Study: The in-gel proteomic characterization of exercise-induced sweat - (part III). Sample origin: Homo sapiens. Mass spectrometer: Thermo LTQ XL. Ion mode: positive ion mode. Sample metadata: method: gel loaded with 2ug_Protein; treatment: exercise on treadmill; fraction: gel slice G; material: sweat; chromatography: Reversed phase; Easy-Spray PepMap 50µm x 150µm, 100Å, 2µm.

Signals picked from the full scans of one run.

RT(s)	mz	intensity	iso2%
1895	849.420	1.9e4	-
1895	954.442	9.3e3	-
1903	519.137	9.1e3	-
1903	428.889	4.7e3	-
1910	657.232	3.5e4	-
1910	713.678	3.3e4	-
1910	1047.931	2.0e4	-
1910	373.080	6.3e3	-
1917	791.902	3.3e4	-
1917	907.407	2.8e4	-
1917	711.887	1.8e4	-
1917	579.286	1.7e4	-
1917	793.381	1.7e4	-
1917	688.816	8.1e3	-
1925	629.327	4.0e4	-
1925	904.900	1.9e4	-
1925	404.983	1.9e4	-
1925	631.055	6.1e3	-
1932	381.005	3.8e4	-
1932	724.358	1.9e4	-
1932	882.441	1.4e4	-
1940	1146.557	2.9e4	-
1940	396.024	1.9e4	-
1940	520.003	7.6e3	-
1948	774.609	1.9e4	-
1957	603.804	2.4e4	-
1957	582.297	2.3e4	-
1957	999.453	2.3e4	-
1957	653.338	2.0e4	-
1957	817.396	1.9e4	-
1957	877.429	1.4e4	-
1957	746.376	1.2e4	-
1962	1035.129	4.1e4	-
1962	855.387	2.8e4	-
1962	1360.626	2.8e4	-
1969	573.878	1.4e4	-
1977	1037.814	3.5e4	-
1984	831.424	3.2e4	-
2001	844.410	1.9e4	-
2009	1216.898	1.7e4	-
2015	480.218	3.6e4	-
2015	1005.002	2.6e4	-
2029	1096.001	3.1e4	-
2029	1217.238	2.2e4	-
2029	1085.502	1.7e4	-
2042	451.087	1.4e4	-
2057	1023.023	2.9e4	-
2057	663.010	1.2e4	-
2057	787.433	1.1e4	-
2065	906.402	1.6e4	-
2073	523.031	1.6e4	-
2073	915.402	1.3e4	-
2081	682.846	3.2e4	-
2081	972.421	1.9e4	-
2081	1216.912	1.4e4	-
2081	820.902	1.4e4	-
2081	1217.574	1.1e4	-
2089	600.296	2.0e4	-
2089	662.677	1.8e4	-
2112	995.517	1.4e4	-
2120	761.390	2.1e4	-
2129	1054.505	2.8e4	-
2129	1029.494	2.2e4	-
2137	728.337	1.9e4	-
2145	653.337	1.9e4	-
2153	736.650	3.2e4	-
2153	709.857	2.7e4	-
2153	1095.497	2.2e4	-
2153	834.400	1.6e4	-
2161	1041.504	3.3e4	-
2161	687.308	2.9e4	-
2161	1175.549	2.7e4	-
2161	802.405	9.7e3	-
2169	840.904	1.9e4	-
2169	888.910	1.2e4	-
2186	988.503	2.8e4	-
2186	894.414	2.5e4	-
2186	788.390	1.8e4	-
2186	652.840	1.6e4	-
2202	945.009	2.5e4	-
2202	1111.969	2.2e4	-
2210	867.762	2.8e4	-
2210	1093.014	2.4e4	-
2218	1073.007	4.2e4	-
2218	1042.008	3.5e4	-
2227	577.124	8.7e3	-
2235	357.066	1.9e4	-
2235	418.994	9.9e3	-
2235	504.106	9.3e3	-
2243	575.280	1.8e4	-
2243	529.964	9.3e3	-
2250	1112.984	3.6e4	-
2250	1694.815	3.1e4	-
2250	604.290	3.0e4	-
2250	1004.988	2.2e4	-
2250	994.271	1.9e4	-
2250	970.857	1.6e4	-
2250	948.474	1.6e4	-
2250	595.285	1.6e4	-
2250	440.948	1.6e4	-
2250	416.034	1.1e4	-
2250	476.924	1.1e4	-
2250	489.053	1.1e4	-
2258	539.975	4.2e4	-
2258	775.065	4.1e4	-
2258	799.022	4.0e4	44
2258	453.982	3.5e4	-
2258	819.030	3.0e4	-
2258	893.416	2.9e4	-
2258	938.962	2.5e4	-
2258	848.414	2.5e4	-
2258	452.959	2.4e4	-
2258	1049.005	2.2e4	-
2258	488.978	2.1e4	-
2258	548.018	1.9e4	-
2258	822.378	1.9e4	-
2258	848.988	1.7e4	-
2258	467.976	1.6e4	-
2258	850.986	1.5e4	-
2258	436.953	1.4e4	-
2258	365.962	1.2e4	-
2258	538.743	1.2e4	-
2258	507.981	1.0e4	-
2258	372.021	9.9e3	-
2258	571.952	9.5e3	-
2258	591.310	8.7e3	-
2258	549.970	8.1e3	-
2266	461.959	2.5e4	-
2266	970.658	2.0e4	-
2266	588.277	1.4e4	-
2266	463.956	1.3e4	-
2275	856.981	2.9e4	-
2275	1210.580	2.7e4	-
2275	988.070	2.0e4	-
2283	817.415	2.8e4	-
2283	1064.520	1.2e4	-
2283	371.979	8.9e3	-
2291	967.659	4.0e4	-
2291	1273.563	3.2e4	-
2291	820.725	3.2e4	-
2291	1175.555	2.3e4	-
2291	1230.339	2.2e4	-
2291	685.377	1.4e4	-
2299	967.860	2.9e4	-
2299	967.058	2.1e4	-
2299	1231.083	2.0e4	-
2308	1201.322	3.9e4	-
2308	389.181	3.7e4	-
2308	731.651	3.5e4	-
2308	653.340	2.8e4	-
2308	547.749	2.6e4	-
2308	903.932	2.4e4	-
2308	488.248	2.3e4	-
2308	605.303	1.7e4	-
2308	1201.072	1.6e4	-
2308	1015.270	1.6e4	-
2308	966.857	1.4e4	-
2308	958.255	1.2e4	-
2316	1202.075	3.8e4	-
2316	985.008	3.7e4	-
2316	978.955	3.4e4	-
2316	801.094	3.3e4	-
2316	990.871	2.9e4	-
2316	990.471	2.7e4	-
2316	1015.068	2.6e4	-
2324	991.070	2.3e4	-
2324	992.988	1.9e4	-
2324	690.355	1.3e4	-
2332	1137.533	4.2e4	-
2332	932.197	4.1e4	-
2332	932.949	3.6e4	-
2332	931.946	3.4e4	-
2332	1234.088	3.1e4	-
2332	967.458	2.9e4	-
2332	1044.975	1.8e4	-
2332	802.421	1.7e4	-
2332	981.462	1.6e4	-
2332	1234.836	1.5e4	-
2332	626.348	1.2e4	-
2340	1234.340	3.2e4	-
2340	958.855	2.9e4	-
2340	991.271	2.9e4	-
2340	746.377	2.3e4	-
2340	992.054	2.3e4	-
2340	1202.576	2.2e4	-
2340	991.468	2.1e4	-
2340	756.723	2.0e4	-
2340	1061.529	1.8e4	-
2340	970.062	1.7e4	-
2340	1603.833	1.5e4	-
2340	457.233	1.4e4	-
2340	1321.686	1.3e4	-
2340	816.407	1.3e4	-
2340	969.857	1.3e4	-
2340	504.105	1.1e4	-
2340	416.035	8.2e3	-
2349	808.910	4.0e4	-
2349	823.062	2.8e4	-
2349	970.660	2.2e4	-
2349	880.463	2.1e4	-
